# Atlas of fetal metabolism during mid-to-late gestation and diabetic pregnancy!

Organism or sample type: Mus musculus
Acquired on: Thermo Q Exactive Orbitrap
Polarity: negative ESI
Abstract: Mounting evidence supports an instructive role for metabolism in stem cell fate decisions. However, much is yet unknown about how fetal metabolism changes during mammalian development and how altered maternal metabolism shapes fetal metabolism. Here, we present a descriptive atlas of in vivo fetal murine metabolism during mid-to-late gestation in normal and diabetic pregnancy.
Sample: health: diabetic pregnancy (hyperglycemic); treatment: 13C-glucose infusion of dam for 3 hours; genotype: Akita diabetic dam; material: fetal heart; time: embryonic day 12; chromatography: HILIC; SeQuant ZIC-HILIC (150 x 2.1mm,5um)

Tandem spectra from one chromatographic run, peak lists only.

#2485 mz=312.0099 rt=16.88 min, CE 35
166.053/100, 79.956/5, 249.233/4, 165.996/4

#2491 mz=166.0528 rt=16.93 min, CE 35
166.053/100, 79.956/35, 68.994/10, 122.966/6, 80.964/3, 140.976/3, 60.992/1

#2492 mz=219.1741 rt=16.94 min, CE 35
219.174/100, 94.991/1

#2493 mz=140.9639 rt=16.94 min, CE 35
74.992/100, 75.993/6, 56.994/6, 140.964/2, 122.905/2, 60.992/2, 120.053/2

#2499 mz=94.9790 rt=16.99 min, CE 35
76.968/100, 94.979/80, 58.970/2

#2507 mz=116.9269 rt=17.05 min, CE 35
116.927/100, 99.924/17, 60.992/15, 73.028/14, 72.968/5, 90.970/2, 100.924/1, 95.013/1, 57.925/1

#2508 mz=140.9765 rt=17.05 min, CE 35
74.992/100, 75.993/6, 56.994/5, 60.992/2

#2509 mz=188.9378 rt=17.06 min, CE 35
188.938/100, 56.994/68, 148.960/13, 114.963/10, 59.984/8, 82.973/4

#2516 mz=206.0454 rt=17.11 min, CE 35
166.053/100, 188.938/7, 79.956/7, 56.994/5, 74.992/5, 140.964/4, 162.958/3, 166.074/3

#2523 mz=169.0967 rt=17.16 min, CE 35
169.097/100, 125.096/13, 142.122/9, 71.012/7, 152.107/6, 163.859/6, 94.991/6

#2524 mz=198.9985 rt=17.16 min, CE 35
128.995/100, 68.994/25, 58.992/19, 146.986/13, 154.958/9, 78.957/5, 176.941/3

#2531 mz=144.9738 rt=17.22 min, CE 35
56.994/100, 100.984/18, 60.991/18, 101.059/16, 83.048/8, 99.041/5, 128.132/4, 68.995/4

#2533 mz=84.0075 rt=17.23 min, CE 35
51.646/100, 72.360/100, 63.407/98, 68.281/93, 69.720/92, 52.827/73

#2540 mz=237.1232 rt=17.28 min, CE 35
237.123/100, 166.053/20, 193.133/13, 193.118/3, 176.212/2, 161.955/2, 132.833/2

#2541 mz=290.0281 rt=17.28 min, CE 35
166.053/100, 79.955/5, 130.865/4, 246.786/4, 195.064/4, 134.820/4

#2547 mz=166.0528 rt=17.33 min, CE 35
166.053/100, 79.956/36, 68.994/9, 122.966/7, 140.976/4, 80.964/3, 60.992/2

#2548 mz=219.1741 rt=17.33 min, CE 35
219.174/100, 94.991/1, 192.974/1

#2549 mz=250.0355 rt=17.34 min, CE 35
166.053/100, 214.926/4, 79.956/2

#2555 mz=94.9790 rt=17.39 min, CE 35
76.968/100, 94.979/76

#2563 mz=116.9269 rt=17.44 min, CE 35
116.927/100, 60.992/29, 73.028/18, 99.924/15, 72.968/14, 59.979/1

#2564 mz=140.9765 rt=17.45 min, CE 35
74.992/100, 56.994/9, 75.993/6, 60.992/5, 122.965/3, 140.976/3, 96.987/2

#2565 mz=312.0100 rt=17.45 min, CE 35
166.053/100, 79.956/6, 174.823/3, 246.929/3

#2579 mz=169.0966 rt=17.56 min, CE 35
169.097/100, 142.122/8, 71.012/7, 94.991/6, 125.095/5, 56.078/3

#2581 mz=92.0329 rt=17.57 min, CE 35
92.033/100, 73.010/30, 75.989/25, 65.013/11, 78.065/9, 74.044/9

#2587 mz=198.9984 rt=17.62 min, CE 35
128.995/100, 68.994/25, 58.992/22, 146.985/12, 154.958/6, 176.941/3, 90.970/3, 78.957/3

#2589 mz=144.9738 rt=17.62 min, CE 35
56.994/100, 100.984/17, 60.992/14, 99.041/6, 101.059/5, 83.049/5, 71.049/2, 86.919/2

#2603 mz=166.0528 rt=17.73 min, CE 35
166.053/100, 79.956/37, 122.966/12, 68.994/12, 140.976/7, 60.992/4, 80.963/3, 56.994/1

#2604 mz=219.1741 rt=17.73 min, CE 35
219.174/100, 94.991/1

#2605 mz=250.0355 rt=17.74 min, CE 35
166.053/100, 214.926/4, 137.023/2

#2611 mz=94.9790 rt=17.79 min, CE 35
76.968/100, 94.979/80, 58.970/2

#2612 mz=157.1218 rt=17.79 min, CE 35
90.970/100, 157.122/58, 113.059/4, 133.017/3, 78.957/2

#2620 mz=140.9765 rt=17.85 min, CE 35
74.992/100, 56.994/21, 122.966/12, 60.991/11, 75.993/11, 140.976/5, 96.986/4, 97.064/3

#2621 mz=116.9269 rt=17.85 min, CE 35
116.927/100, 60.992/19, 99.924/16, 73.028/13, 72.968/7, 70.034/1, 74.992/1, 69.946/1, 77.894/1

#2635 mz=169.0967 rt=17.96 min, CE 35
169.096/100, 125.096/11, 142.122/9, 157.985/6, 152.105/6, 71.012/6, 118.050/5, 52.027/5, 68.013/5, 68.003/4

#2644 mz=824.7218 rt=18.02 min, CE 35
612.794/100, 166.053/49, 506.832/41, 718.753/30, 784.659/23, 184.958/21, 76.892/17

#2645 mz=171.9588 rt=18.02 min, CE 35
154.946/100, 154.958/69, 148.172/22

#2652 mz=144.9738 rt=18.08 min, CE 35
56.994/100, 100.984/19, 60.992/14, 99.041/6

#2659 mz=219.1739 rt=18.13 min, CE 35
219.174/100, 219.139/2, 219.219/1, 219.263/1, 219.096/1, 219.075/1

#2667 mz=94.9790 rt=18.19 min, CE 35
76.968/100, 94.979/76

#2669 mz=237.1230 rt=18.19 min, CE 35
237.123/100, 188.938/23, 166.053/18, 193.133/16, 206.949/8, 59.012/5, 177.824/4, 62.978/3

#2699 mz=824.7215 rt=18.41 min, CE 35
612.793/100, 506.826/30, 400.863/29, 718.764/24, 789.095/21, 454.403/20, 376.857/18, 110.969/16, 141.994/15

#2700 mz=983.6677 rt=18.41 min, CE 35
860.403/100, 487.096/100, 882.035/93, 735.959/90, 962.449/87, 620.514/83, 223.243/70

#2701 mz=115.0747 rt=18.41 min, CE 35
71.012/100, 115.075/58, 59.984/15, 68.994/12, 71.049/11, 59.012/9, 74.992/8, 94.120/6, 60.008/5

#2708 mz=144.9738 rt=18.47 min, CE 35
56.994/100, 100.984/17, 60.992/14, 99.041/2

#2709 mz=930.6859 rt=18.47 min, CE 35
612.794/100, 718.751/69, 444.334/46, 184.866/34, 149.196/30, 96.953/30

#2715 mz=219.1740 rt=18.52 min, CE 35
219.174/100, 219.264/1, 219.139/1, 219.096/1, 219.220/1

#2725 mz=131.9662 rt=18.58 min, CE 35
107.154/100, 115.353/99, 66.906/77, 51.840/71

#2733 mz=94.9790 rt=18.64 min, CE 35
76.968/100, 94.979/78

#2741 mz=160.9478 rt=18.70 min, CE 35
60.992/100, 72.968/66, 116.958/13, 120.971/3

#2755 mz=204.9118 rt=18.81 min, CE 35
204.912/100, 56.994/76, 114.963/21, 59.984/14, 72.968/9, 130.937/2

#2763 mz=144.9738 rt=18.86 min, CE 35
56.994/100, 100.984/18, 60.992/15, 99.041/6
